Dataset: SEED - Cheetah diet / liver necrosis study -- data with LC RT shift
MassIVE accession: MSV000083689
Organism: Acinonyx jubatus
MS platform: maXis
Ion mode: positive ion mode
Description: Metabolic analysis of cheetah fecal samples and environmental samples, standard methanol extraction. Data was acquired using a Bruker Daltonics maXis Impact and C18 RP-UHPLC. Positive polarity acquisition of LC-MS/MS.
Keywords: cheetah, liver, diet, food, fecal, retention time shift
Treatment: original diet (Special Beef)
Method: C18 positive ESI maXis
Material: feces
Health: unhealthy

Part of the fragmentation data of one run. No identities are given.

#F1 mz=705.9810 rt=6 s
644.0098[100]
705.9824[29]
645.0157[24]
602.0209[20]
603.0264[5]
646.0103[5]

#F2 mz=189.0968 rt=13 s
84.9594[100]
86.9921[32]
68.9823[25]
84.0806[24]
105.0032[21]
102.9684[10]
144.1378[9]
99.0296[7]
117.0404[6]
96.9885[6]

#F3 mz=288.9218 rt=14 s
90.9760[100]
84.9593[24]
158.9267[19]
163.9685[15]
176.9375[13]
166.9638[11]
214.9140[9]
232.9275[9]
82.9461[8]
218.9845[7]

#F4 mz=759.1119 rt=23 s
622.0286[100]
121.0646[36]
623.0323[17]
138.0912[13]
136.0618[8]
122.0682[4]

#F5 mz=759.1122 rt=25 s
622.0291[100]
121.0646[34]
623.0347[13]
138.0909[13]

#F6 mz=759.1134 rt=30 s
622.0289[100]
121.0648[34]
138.0915[16]
623.0327[15]

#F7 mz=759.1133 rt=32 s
622.0292[100]
121.0647[30]
623.0328[14]
138.0907[14]
122.0679[3]

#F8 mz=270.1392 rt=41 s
137.0461[100]
121.0649[53]
153.1013[19]
252.1198[14]
183.0076[11]
138.0478[10]
165.0562[9]
82.0632[9]
152.0586[8]
136.0718[7]

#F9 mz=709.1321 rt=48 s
622.0302[100]
623.0329[19]
705.9788[10]
602.0287[6]
88.1081[6]
540.0138[5]
89.1064[3]

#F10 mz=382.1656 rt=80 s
202.0388[100]
184.0282[87]
220.0487[28]
283.0986[15]
203.0416[11]
84.9594[11]
174.0453[10]
156.0340[10]
138.0222[7]
301.1052[6]

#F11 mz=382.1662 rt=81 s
184.0278[100]
202.0389[86]
220.0492[17]
283.0949[14]
84.9605[10]
185.0310[9]
156.0330[9]
203.0426[8]
301.1055[5]

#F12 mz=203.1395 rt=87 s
84.9595[100]
102.9707[12]
118.9427[11]
128.9377[5]
138.0294[5]
120.0784[4]
136.9597[4]

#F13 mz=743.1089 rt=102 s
622.0252[100]
644.0074[26]
122.0962[19]
105.0703[18]
623.0256[15]
540.0128[5]

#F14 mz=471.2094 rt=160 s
223.0718[100]
195.0766[97]
132.0658[21]
224.0723[14]
196.0817[9]
97.0278[9]
322.1372[9]
237.1249[8]
242.1097[8]
208.0595[5]

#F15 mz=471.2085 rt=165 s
223.0708[100]
195.0770[63]
132.0666[15]
224.0759[10]
294.1450[9]
322.1383[5]
181.0956[5]
122.0598[5]
153.1028[4]
237.1264[4]

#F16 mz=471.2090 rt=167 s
223.0710[100]
195.0763[60]
132.0652[17]
224.0738[13]
196.0791[7]
232.1424[7]
294.1465[6]
322.1407[5]
153.1027[5]
110.0731[4]

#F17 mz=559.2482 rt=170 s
344.1831[100]
476.2255[42]
231.1332[27]
345.1850[21]
97.0271[13]
133.0504[11]
103.0400[11]
477.2317[11]
173.0925[11]
129.1015[10]

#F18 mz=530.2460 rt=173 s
173.0920[100]
223.0716[46]
195.0771[31]
224.0738[10]
174.0948[10]
70.0645[8]
294.1449[6]
155.0816[5]
216.0988[4]
136.0730[4]

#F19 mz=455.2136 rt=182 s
223.0712[100]
195.0764[81]
116.0703[13]
224.0742[13]
196.0794[9]
294.1442[9]
322.1389[7]
232.1444[4]
166.0500[3]

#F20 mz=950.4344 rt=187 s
950.4393[100]
204.0862[28]
690.3189[20]
168.0658[14]
818.3932[13]
931.5134[13]
366.1417[12]
787.3748[10]
233.1280[9]
691.3306[9]

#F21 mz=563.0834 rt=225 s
153.0177[100]
437.1205[50]
195.0278[49]
257.0435[49]
167.0334[31]
149.0225[28]
163.0745[16]
137.0583[15]
271.0975[14]
120.0800[12]

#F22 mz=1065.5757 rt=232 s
839.4118[100]
840.4154[47]
1065.5747[47]
189.0871[41]
173.0916[37]
163.0602[18]
841.4194[18]
754.4086[18]
255.0642[18]
204.0855[16]

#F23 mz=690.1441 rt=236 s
610.1877[100]
611.1907[34]
280.0795[17]
548.1870[11]
230.1151[9]
518.1736[8]
163.0735[8]
530.1764[8]
219.0649[8]
612.1957[8]

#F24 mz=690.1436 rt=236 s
610.1877[100]
611.1890[37]
280.0786[17]
163.0747[12]
131.0477[8]
173.0919[8]
548.1892[8]
230.1095[7]
219.0645[7]
236.0899[6]

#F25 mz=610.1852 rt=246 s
181.0476[100]
610.1866[30]
280.0790[18]
179.0683[16]
219.0621[12]
343.1625[10]
163.0738[9]
137.0585[8]
131.0477[7]
162.0665[7]

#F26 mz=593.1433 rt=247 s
181.0473[100]
179.0684[17]
137.0597[16]
182.0502[11]
136.0739[8]
155.0803[6]
217.1177[5]
591.3036[5]
151.0383[5]
173.0881[5]

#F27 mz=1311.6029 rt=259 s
205.0676[100]
439.3511[59]
145.0471[50]
255.0618[37]
457.3601[35]
421.3389[35]
163.0565[27]
440.3535[16]
127.0366[12]
458.3652[11]

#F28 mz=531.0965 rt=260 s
277.0424[100]
274.0346[25]
255.0601[22]
283.0380[19]
278.0450[14]
148.0031[9]
529.2455[8]
329.0309[7]
311.0198[6]
470.1736[5]

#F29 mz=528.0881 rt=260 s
277.0424[100]
148.0006[73]
274.0343[37]
255.0625[36]
283.0399[33]
345.1627[28]
470.1732[23]
368.1448[18]
136.0756[10]
260.1567[9]

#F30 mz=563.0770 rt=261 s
153.0158[100]
195.0258[63]
437.1161[51]
257.0403[43]
167.0316[32]
149.0211[29]
271.0928[16]
438.1188[16]
163.0722[16]
379.1115[16]

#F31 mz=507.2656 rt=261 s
507.2664[100]
382.2530[86]
221.1511[46]
126.0195[32]
185.1307[17]
381.2668[15]
144.1004[15]
383.2550[15]
175.1475[14]
119.0839[12]

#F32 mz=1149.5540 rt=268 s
205.0682[100]
145.0476[43]
439.3518[40]
421.3399[34]
457.3639[28]
591.3080[27]
189.0842[26]
187.0553[22]
498.2765[15]
127.0383[14]

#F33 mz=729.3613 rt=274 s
217.1348[100]
172.1127[36]
294.1779[29]
245.1293[26]
120.0797[22]
346.1190[19]
349.1458[18]
104.0509[17]
459.1980[16]
202.0791[15]

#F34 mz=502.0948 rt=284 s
153.0164[100]
131.0472[55]
195.0265[50]
163.0728[40]
162.0651[38]
340.9926[26]
149.0214[26]
433.0906[20]
257.0406[19]
137.0587[18]

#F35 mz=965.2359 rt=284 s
483.1201[100]
163.0728[98]
465.1113[95]
153.0163[73]
195.0265[55]
435.1012[44]
437.1159[38]
484.1235[29]
433.0861[29]
131.0466[25]

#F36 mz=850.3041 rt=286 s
464.2771[100]
465.2803[32]
271.0567[23]
482.2880[8]
466.2782[8]
339.2640[8]
579.0522[4]
272.0613[3]
321.2524[3]

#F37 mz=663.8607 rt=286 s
271.0570[100]
284.1345[39]
243.1307[38]
312.1557[32]
330.1636[31]
443.2473[29]
256.1396[28]
183.1103[23]
132.1006[20]
383.2031[19]

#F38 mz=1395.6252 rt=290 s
289.0881[100]
229.0675[39]
169.0472[33]
439.3514[19]
457.3616[15]
290.0903[14]
127.0373[13]
163.0578[9]
109.0268[9]
187.0573[9]

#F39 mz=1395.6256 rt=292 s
289.0872[100]
229.0673[62]
169.0479[27]
439.3485[26]
421.3435[17]
457.3631[15]
109.0272[14]
290.0915[14]
187.0577[11]
127.0369[9]

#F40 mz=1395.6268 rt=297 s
169.0472[100]
289.0880[49]
439.3518[44]
229.0681[42]
457.3615[36]
109.0268[36]
421.3408[29]
163.0576[15]
440.3540[13]
421.1283[12]

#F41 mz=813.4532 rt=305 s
457.3614[100]
439.3514[77]
421.3423[63]
141.0159[43]
163.0577[25]
458.3665[23]
215.1764[21]
440.3579[20]
203.1781[18]
245.1857[16]

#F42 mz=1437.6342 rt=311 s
169.0470[100]
331.0976[83]
109.0266[30]
439.3510[26]
271.0775[23]
457.3615[21]
421.3411[15]
332.1007[12]
211.0575[11]
163.0575[9]

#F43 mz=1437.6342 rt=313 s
169.0469[100]
331.0975[65]
109.0266[31]
439.3504[21]
271.0774[19]
457.3618[16]
421.3403[13]
211.0569[11]
332.1003[10]
170.0502[8]

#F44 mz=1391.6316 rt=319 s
169.0472[100]
331.0976[53]
109.0266[32]
457.3595[26]
439.3499[25]
271.0778[19]
421.3407[14]
170.0508[12]
440.3555[11]
332.1009[10]

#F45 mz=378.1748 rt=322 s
261.0245[100]
279.0349[90]
357.2733[25]
158.9936[23]
170.9940[23]
219.0147[21]
201.0043[17]
147.1144[16]
133.0987[14]
189.0040[14]

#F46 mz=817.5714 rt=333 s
355.2586[100]
373.2689[55]
356.2621[27]
374.2725[15]
337.2477[5]
357.2647[4]

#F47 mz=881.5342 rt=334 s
355.2598[100]
373.2691[65]
357.2737[46]
356.2643[26]
374.2725[21]
358.2781[14]
339.2657[7]
337.2520[6]
391.2840[4]

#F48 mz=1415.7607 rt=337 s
357.2751[100]
441.3683[69]
423.3572[50]
358.2784[26]
375.2854[22]
442.3719[19]
599.3869[18]
424.3611[15]
797.4550[8]
635.4068[8]

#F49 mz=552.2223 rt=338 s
413.2319[100]
395.2203[98]
511.1963[94]
529.2067[80]
493.1864[78]
431.2419[41]
512.2018[34]
414.2335[30]
530.2085[25]
494.1901[25]

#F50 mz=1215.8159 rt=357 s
821.5123[100]
822.5153[46]
823.5250[45]
820.4993[30]
819.4976[29]
824.5291[20]
825.5207[9]
435.2428[5]
826.5195[3]

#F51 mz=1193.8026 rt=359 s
413.2606[100]
414.2641[27]
803.5314[14]
804.5347[8]
415.2674[4]
431.2706[3]

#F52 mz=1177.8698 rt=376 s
357.2746[100]
358.2776[47]
375.2844[32]
785.5820[25]
786.5854[14]
339.2641[11]
376.2879[9]
359.2807[6]
767.5718[5]
787.5888[4]

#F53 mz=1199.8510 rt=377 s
415.2769[100]
416.2802[27]
807.5635[18]
433.2873[13]
808.5675[10]
417.2835[4]
434.2906[3]

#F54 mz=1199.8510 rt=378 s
415.2767[100]
416.2800[26]
807.5635[17]
433.2871[13]
808.5662[9]
413.2609[5]
417.2836[4]
434.2907[3]

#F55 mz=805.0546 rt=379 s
415.2762[100]
413.2607[57]
357.2742[26]
416.2800[20]
414.2645[16]
433.2867[13]
358.2773[7]
608.4100[4]
608.9113[4]

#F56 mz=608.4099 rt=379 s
357.2744[100]
431.2413[33]
449.2523[29]
358.2775[27]
447.2368[22]
429.2261[22]
467.2610[12]
450.2549[8]
432.2445[7]
413.2305[7]

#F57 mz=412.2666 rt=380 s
357.2736[100]
358.2764[24]
395.2208[23]
147.1146[21]
355.2577[19]
135.1148[19]
161.1307[19]
121.0994[17]
215.1750[15]
109.0996[15]

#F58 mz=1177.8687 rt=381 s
357.2743[100]
358.2777[28]
375.2838[16]
785.5823[10]
339.2646[6]
786.5850[5]
373.2679[4]
359.2803[4]
355.2605[4]
376.2874[3]

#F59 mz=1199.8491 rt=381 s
415.2768[100]
413.2613[49]
416.2801[26]
807.5609[15]
414.2640[15]
433.2864[14]
808.5655[8]
417.2819[3]
434.2911[3]

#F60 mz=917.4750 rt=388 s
917.4740[100]
169.0441[3]
